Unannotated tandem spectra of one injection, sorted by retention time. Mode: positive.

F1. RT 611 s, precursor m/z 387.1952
105.0697/29 175.0148/12 231.0772/7 275.0671/9 331.1296/100
387.1910/10

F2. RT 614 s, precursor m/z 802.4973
243.0553/30 328.1371/32 433.1965/57 475.3865/64 501.1450/34
536.1194/66 554.5631/35 616.3722/59 617.6184/79 635.5260/54
644.0543/47 672.6663/33 676.3516/35 686.1866/39 689.5231/43
707.8138/31 721.4833/40 726.4736/46 740.5558/31 742.3572/29
743.3625/38 744.5397/65 751.4375/30 755.6007/40 758.3226/78
771.5839/35 784.5383/100 785.4319/71

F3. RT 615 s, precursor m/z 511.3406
195.1749/6 251.2538/6 267.1903/7 279.2863/6 295.1531/7
321.3698/8 339.2826/5 379.3288/6 381.1776/7 395.3737/5
397.3089/6 410.2766/36 411.4165/12 423.3656/13 425.2839/9
435.4475/14 437.3845/18 450.2849/6 451.3069/33 452.3983/7
453.3939/46 466.1881/9 467.3168/7 475.4221/10 479.2814/30
481.1724/10 493.3655/100 494.3625/17

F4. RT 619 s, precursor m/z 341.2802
132.0688/36 137.0616/2 183.1258/3 191.1591/3 209.1604/7
210.1938/28 219.1960/4 223.1700/4 239.2455/2 253.2190/3
267.1299/9 268.2276/12 269.2890/14 277.2904/2 281.2580/8
283.2176/31 285.2023/4 291.2655/47 295.2298/5 297.2580/6
299.3497/2 305.3587/4 309.2694/100 310.0805/3 323.2191/37
324.2169/4

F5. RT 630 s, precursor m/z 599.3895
159.1017/3 184.1585/48 216.0984/38 242.2520/3 298.1991/100
299.1083/3 302.2710/24 385.3123/24 459.4002/9 467.4140/36
499.3615/72 500.2516/2 541.4977/3 543.0414/2 554.6768/2
567.5428/3 581.3917/7 599.3826/37

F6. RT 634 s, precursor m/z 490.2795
199.2097/6 237.1148/5 273.2253/5 293.2240/6 358.3194/5
360.3469/8 376.3731/12 387.2444/10 388.3568/5 402.2685/8
406.2758/7 413.3167/8 416.3287/5 427.2722/10 430.2592/20
431.2532/7 432.3706/17 441.4776/8 445.4861/11 446.4134/9
454.4775/15 455.3873/22 456.4385/8 458.3939/11 459.3343/5
472.3886/75 473.3306/100 481.2553/5

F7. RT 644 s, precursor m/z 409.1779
140.1353/5 237.2358/3 253.2571/3 255.2345/3 265.2188/3
281.2471/3 293.3134/4 306.2729/4 307.2484/4 308.2073/4
309.3202/7 321.3559/3 327.2291/3 335.3727/4 345.2472/3
349.1529/17 351.3241/8 359.2740/3 363.3702/8 364.2328/4
373.3518/12 374.4357/4 377.3174/11 378.2542/3 381.3441/3
390.3524/15 391.3048/100 392.3632/17

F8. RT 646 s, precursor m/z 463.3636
131.0682/2 137.1200/2 153.0938/2 165.0354/2 212.7602/2
251.1592/3 256.1583/2 275.0069/5 304.1444/2 343.1292/3
343.2947/2 349.7881/2 351.0402/4 371.0233/2 376.2586/100
406.2710/2 407.1002/11 459.9358/3 463.3567/10

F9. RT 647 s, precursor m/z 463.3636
376.3277/100 377.2612/3 387.3222/2 389.3486/2 390.4202/3
391.3345/3 403.2372/5 405.3953/6 407.1921/29 419.2870/2
427.3869/3 431.3915/11 444.8384/7 445.4511/18 446.2269/31

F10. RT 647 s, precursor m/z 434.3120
95.0881/4 95.9945/3 97.0649/4 98.9837/18 106.8906/4
109.1011/3 115.0754/7 121.1368/4 129.0912/6 153.1513/4
165.1015/15 166.1039/5 168.1041/4 239.2944/4 308.1942/9
312.9802/3 332.1367/7 332.2356/3 333.1322/5 350.2402/11
354.9059/3 376.2581/100 389.1992/6 402.3062/5 403.4111/4
417.9935/4 434.3126/25

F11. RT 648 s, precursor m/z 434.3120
148.0734/5 165.1290/8 304.3154/5 306.1945/5 316.1966/8
320.9969/17 321.9628/8 322.9368/32 323.9449/8 332.2657/6
333.2838/5 348.2768/5 357.2358/4 371.1407/13 374.2817/9
375.2353/5 376.2866/94 378.2908/5 388.4072/16 389.3356/47
390.4037/7 392.2670/34 398.2457/8 399.2754/6 402.3181/16
415.3806/11 416.3119/100 417.2455/67

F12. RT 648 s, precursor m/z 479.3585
102.1275/21 103.1308/10 149.0366/2 161.0359/10 163.0512/36
165.0673/4 179.0461/31 189.0296/3 193.0617/58 245.0928/5
273.0273/4 308.1958/44 367.0691/8 369.1815/3 374.2426/26
391.1116/3 392.2531/71 423.1321/100 424.1357/3 447.1685/9

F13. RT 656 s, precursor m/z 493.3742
102.1117/63 118.1101/3 261.1202/2 363.2734/3 380.3521/18
381.3091/13 392.3107/100 433.2321/6 435.3265/8 457.2238/3
461.4319/3 474.7705/4 475.4062/15 476.3894/10 493.3797/19

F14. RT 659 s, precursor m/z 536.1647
144.1377/2 147.0651/3 149.0443/63 167.0549/18 221.0834/12
223.0627/9 225.0421/7 239.0938/7 281.0502/58 299.0608/100
326.9645/7 341.0168/7 344.9749/31 355.0681/3 359.0272/14
415.0351/20

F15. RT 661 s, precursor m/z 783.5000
308.2002/4 374.3045/7 392.2467/100 397.2952/5 407.2328/4
449.3466/4 463.3753/4 557.5394/5 569.3892/4 576.6097/3
615.3874/3 653.5789/3 681.4255/3 689.6368/4 707.6393/3
716.6493/4 723.5743/5 724.7932/7 725.5371/5 739.6329/4
747.5034/6 748.6454/8 750.6271/4 751.5695/7 753.5208/5
765.1083/6 765.7759/20 766.5482/10

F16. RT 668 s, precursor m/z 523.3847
130.1557/2 132.0464/100 237.0678/2 269.2339/2 323.2703/2
351.3394/2 367.3246/2 392.3366/10 393.2355/6 394.3604/5
417.3747/4 421.3580/3 435.2842/3 436.4242/16 447.4010/4
449.3250/4 461.4353/2 462.2318/2 463.2968/14 465.3766/12
477.2471/3 479.3993/4 487.3677/4 491.2738/18 505.2146/57
506.2983/13 507.2036/4 514.7161/5

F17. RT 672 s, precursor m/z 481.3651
392.3142/20 393.3101/82 394.3084/100 395.0774/2 421.2494/7
423.2007/4 449.3748/4 463.2693/17 464.3963/3

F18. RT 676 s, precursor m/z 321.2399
221.1470/16 245.2416/2 251.1514/100 252.1734/2 263.1989/2
291.2708/3 303.2151/14

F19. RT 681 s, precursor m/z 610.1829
149.0443/17 167.0548/4 221.0834/25 225.0423/2 239.0939/16
266.9977/3 281.0502/12 285.0087/27 299.0607/21 344.9753/5
355.0685/100 400.9831/11 415.0350/10 418.9939/6 489.0535/2

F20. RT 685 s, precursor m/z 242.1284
77.0861/5 105.1022/8 113.0865/3 116.1458/5 119.0711/4
123.1058/5 128.1104/5 139.0567/11 143.0353/3 149.1591/3
151.1082/4 152.1895/6 164.1913/5 180.1749/4 182.1968/6
186.1885/2 189.1132/14 196.1861/10 197.1301/6 200.0218/6
206.1701/12 207.2423/51 211.2227/8 214.2467/12 224.1232/100
225.1480/99 227.1005/3 240.1538/3

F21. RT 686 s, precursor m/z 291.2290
151.0722/10 207.1360/2 221.1502/100 291.2280/28

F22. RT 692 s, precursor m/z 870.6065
220.9289/35 414.4676/26 523.1096/26 565.4689/36 583.3460/36
618.5017/24 624.0845/33 653.5008/24 685.7422/72 707.2333/25
736.6672/24 783.5243/29 784.3167/48 803.6273/85 805.9352/77
806.8829/26 810.6517/26 821.6796/41 829.8521/49 834.5309/27
835.7112/27 838.7040/39 839.5817/28 841.6458/29 852.6298/84
853.5424/34 861.7008/100 870.6075/98

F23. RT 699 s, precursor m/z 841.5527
299.2452/3 357.1693/3 441.4311/3 450.4613/5 561.4885/3
583.2617/3 629.4461/5 631.8118/4 641.6218/4 655.5881/13
656.7217/100 657.6360/4 670.1377/5 727.6549/6 754.7512/7
755.6909/8 756.5719/3 759.2019/4 759.8070/5 762.7726/8
781.5884/8 785.5192/4 797.3201/3 805.4357/4 806.5779/19
809.6093/7 823.6680/21 824.6230/95

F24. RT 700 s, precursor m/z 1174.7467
305.8938/16 353.3893/30 467.2065/22 506.2919/23 560.2325/23
684.1857/27 694.6115/40 738.4235/11 753.6849/25 791.1472/15
892.5240/64 901.7083/13 908.5693/9 944.4231/13 993.2406/41
1012.5347/14 1069.7765/32 1076.4855/12 1078.4432/13 1088.0527/100
1130.7711/41 1139.5322/40 1142.8658/17 1158.0060/50 1158.9062/33

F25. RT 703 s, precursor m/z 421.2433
319.1710/100 320.2252/2 337.1891/17 375.3030/8 376.2993/27
403.3029/7

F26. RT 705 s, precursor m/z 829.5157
224.0009/12 227.1425/29 309.2749/7 381.3220/8 481.2674/9
546.5197/12 547.4219/11 555.3716/12 614.4579/9 644.7701/8
653.0450/7 684.6521/12 699.5221/13 711.3795/11 716.5432/33
742.6417/44 768.2401/18 769.6029/32 771.4050/8 786.5996/10
793.4022/9 794.5419/8 797.5510/17 799.2269/14 811.5625/40
812.8342/100 821.1069/76 821.7770/9

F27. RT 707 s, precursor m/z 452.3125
228.2085/3 321.3722/3 351.2793/2 367.1974/3 368.2643/2
392.3551/30 393.3211/100 394.3189/34 395.3366/2 406.4929/3
416.4239/5 417.3445/3 420.2970/7 421.3316/4 434.3183/28
435.2806/26 436.3347/3 443.3451/5 444.0542/3

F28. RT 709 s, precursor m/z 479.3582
102.1275/5 263.1620/2 278.2905/3 308.1958/63 308.7557/2
374.2425/38 392.2531/100 460.7405/3

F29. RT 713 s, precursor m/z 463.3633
232.9708/4 319.2838/6 323.2318/4 333.2450/4 351.2895/6
357.2102/4 361.2064/4 362.3470/8 373.3322/5 375.1678/12
376.2961/58 385.2439/5 390.3348/9 399.3039/8 401.2651/7
403.2653/16 404.3178/6 405.3113/19 407.3180/7 417.3765/5
418.3887/4 419.3364/6 427.3324/8 428.3356/5 431.2512/25
435.2483/4 445.2773/86 446.1917/100

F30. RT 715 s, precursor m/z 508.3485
97.0649/8 113.0594/7 115.0750/9 116.1060/8 116.1424/7
123.0802/9 135.0802/21 173.0956/16 175.9463/7 185.0284/5
204.0961/5 217.2411/5 223.1318/100 271.3061/5 276.2306/20
278.2904/5 309.2038/18 337.1840/7 342.1180/5 363.9750/5
423.2096/7 429.0115/6 448.3198/5 468.8551/5 489.9561/7
490.9449/30

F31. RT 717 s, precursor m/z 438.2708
90.9991/4 96.0806/19 97.0832/6 106.8947/4 140.1437/4
169.1328/7 170.1364/9 243.1071/4 249.1322/4 291.1934/16
298.2004/18 308.1960/30 309.1988/69 319.1780/4 338.2312/46
374.2397/5 375.2459/63 392.2514/10 393.2562/100

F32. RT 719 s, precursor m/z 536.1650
147.0650/3 149.0443/50 167.0549/15 221.0835/10 223.0627/11
225.0422/3 239.0939/5 281.0503/60 299.0608/100 326.9642/4
341.0166/8 344.9750/21 355.0680/2 359.0274/16 415.0352/44
503.1055/3

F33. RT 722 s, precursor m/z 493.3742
102.0844/58 118.1037/4 209.1228/4 215.1490/6 225.1368/4
349.3629/4 373.1497/4 380.3755/7 392.2764/100 393.2850/6
405.2779/4 417.3999/17 419.3624/6 431.3987/5 433.1461/25
434.2090/6 435.4099/16 437.3062/5 447.3465/9 448.3446/14
449.2554/7 457.5099/4 458.3860/8 461.4021/10 475.3270/53
476.3079/25 484.2422/5 485.1349/6

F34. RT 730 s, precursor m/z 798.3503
394.1650/7 406.1535/4 407.1602/26 408.1800/2 409.1884/11
421.1750/3 422.1834/14 472.1748/3 532.2119/6 533.2195/9
545.2057/7 546.1897/5 560.2078/4 561.2153/8 574.1989/13
588.2117/11 589.2197/18 634.2125/2 638.2691/7 649.2323/8
651.2372/5 662.2160/5 666.2601/20 677.2386/7 678.2280/3
679.2414/51 693.2405/5 694.2651/100

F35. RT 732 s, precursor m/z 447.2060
161.0716/2 165.0306/17 241.0614/6 297.1243/11 335.0803/2
353.1864/67 391.1418/32 447.2040/100

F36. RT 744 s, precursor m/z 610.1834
149.0443/18 167.0548/6 221.0834/25 225.0414/3 239.0940/16
266.9982/4 281.0503/13 285.0087/32 299.0609/23 344.9749/5
355.0686/100 400.9831/12 415.0352/9 418.9940/9

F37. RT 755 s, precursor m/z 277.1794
93.0697/7 95.0853/18 107.0852/5 109.1009/16 113.0595/5
119.0853/4 121.1008/6 123.0801/4 123.1164/4 135.0800/5
135.1165/9 137.0956/30 149.0593/51 149.0958/6 149.1320/7
155.1062/100 161.0956/4 163.0750/5 165.0540/5 175.1112/4
179.1059/4 203.1060/5 219.1371/8 221.1164/28 235.1687/6
259.1685/22 259.2050/8 277.1757/91

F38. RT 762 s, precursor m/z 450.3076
271.1904/2 283.1353/4 285.1555/2 306.3701/2 315.2367/2
348.2852/11 349.2580/3 362.3196/2 366.3083/3 373.3391/2
376.3354/3 377.4055/5 387.0637/7 390.2267/4 391.2784/7
392.3011/100 393.3162/3 394.1707/3 404.3879/6 405.2711/4
406.1998/3 408.2992/10 414.4067/3 415.2846/3 418.2649/6
431.6664/6 432.3397/57 433.3095/16

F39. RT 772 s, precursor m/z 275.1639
105.0779/2 107.1239/7 109.1471/3 145.0316/2 149.0966/6
151.1437/5 153.0756/5 169.1450/3 171.1665/2 173.1245/4
175.2191/5 177.2222/9 187.2128/4 189.1920/5 201.2212/9
203.1800/4 205.1882/9 215.1825/13 217.1718/10 219.0897/29
229.2199/30 231.1409/3 233.1294/45 239.2513/5 240.2089/4
247.1706/17 257.2352/100 258.2348/14

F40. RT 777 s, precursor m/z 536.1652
147.0650/3 149.0443/51 167.0549/16 221.0834/11 223.0627/11
225.0419/4 239.0939/7 281.0503/61 299.0609/100 326.9645/5
341.0168/8 344.9750/21 355.0685/2 359.0274/16 415.0352/47
503.1047/3

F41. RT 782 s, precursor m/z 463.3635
219.2613/3 265.2817/3 279.1685/3 313.0573/5 361.2083/6
369.3958/3 375.4033/7 376.3686/32 377.1167/3 390.4128/7
399.3929/6 401.2763/4 403.2460/13 405.3549/21 406.3799/4
407.3176/5 417.3984/4 418.4803/4 419.3161/3 420.3620/5
427.4251/6 428.4384/5 431.3894/14 445.3599/78 446.2175/100
447.0754/5 454.8580/55 455.5042/9

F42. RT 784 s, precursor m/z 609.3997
221.0329/3 227.1623/5 281.0555/2 355.0814/54 371.1583/2
549.3036/3 577.2661/4 591.5733/5 592.5858/23 601.0259/100

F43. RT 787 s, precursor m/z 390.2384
223.1207/3 306.2266/100 307.1682/18 362.2707/5

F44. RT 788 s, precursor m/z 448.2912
346.3814/4 364.3375/4 390.3183/100 391.1413/2 403.4157/3
416.3951/5 430.4400/14 432.3021/7

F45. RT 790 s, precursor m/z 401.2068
149.0442/4 255.1911/5 257.1705/6 265.1067/16 271.1629/5
273.2221/4 281.1650/4 283.2702/8 285.3142/5 295.2421/5
301.2451/4 311.3626/6 313.2544/9 317.3417/6 327.3230/4
329.2403/9 339.3263/4 341.2648/18 343.2866/11 344.2725/15
345.1086/43 355.2662/10 365.2272/11 368.4036/5 369.2209/96
382.1743/5 383.2729/100 384.2954/22

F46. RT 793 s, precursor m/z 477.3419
102.0689/9 351.2460/2 359.2784/2 365.3480/8 376.4064/2
389.3418/4 390.2610/100 391.0188/3 401.2406/7 403.3332/6
417.2905/7 419.3251/7 421.3678/4 433.3707/2 439.4639/4
441.4234/3 442.3714/3 445.2790/10 459.3830/27 460.3045/17
461.3405/2 468.8546/8 471.2492/2

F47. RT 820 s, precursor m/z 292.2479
83.0680/5 85.0740/14 95.1325/3 97.1144/3 109.0544/3
113.0652/34 123.1088/2 131.0497/100 136.0895/2 149.1351/3
151.1859/7 153.1786/3 165.1985/2 169.2135/18 170.1983/20
171.1847/3 191.1816/5 218.2578/3 222.2163/3 234.2693/2
235.1206/3 236.0654/4 250.1599/7 257.2386/2 264.3195/3
274.2289/54 275.1818/15

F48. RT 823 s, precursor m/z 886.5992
90.0629/13 117.0904/5 121.0644/20 122.0675/5 131.0698/11
133.0855/100 134.0889/23 135.0893/5 147.0798/16 148.0834/6
149.0953/7 165.0903/17 166.0937/6 175.0959/5 177.1114/21
178.1148/6 191.1061/3 193.1218/4 209.1156/3 227.1997/10
233.1889/43 234.1924/27 235.1953/6 259.2046/5 260.2080/3
277.2153/46 278.2184/35 279.2216/16

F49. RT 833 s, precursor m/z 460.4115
140.0895/7 321.2614/30 347.3102/6 348.2816/100 349.1624/4
404.2520/5 442.3153/3 443.3569/4

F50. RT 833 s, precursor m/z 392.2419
222.1218/3 223.1250/3 224.1118/2 306.1801/27 307.1833/79
308.1858/100 309.1707/2 374.2407/3 392.2433/56

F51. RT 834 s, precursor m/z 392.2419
224.2142/4 289.3040/3 290.2411/7 306.2407/30 307.2338/100
308.2163/99 309.1838/13 363.3192/4 364.3998/5 374.2910/53
374.9138/4

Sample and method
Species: Homo sapiens
MS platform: LTQ Orbitrap Velos
This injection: material: primary lung fibroblasts; treatment: mock infection (control); time: 0 h; method: lipidomics LC-MS/MS, HSST3 column, positive mode
Dataset: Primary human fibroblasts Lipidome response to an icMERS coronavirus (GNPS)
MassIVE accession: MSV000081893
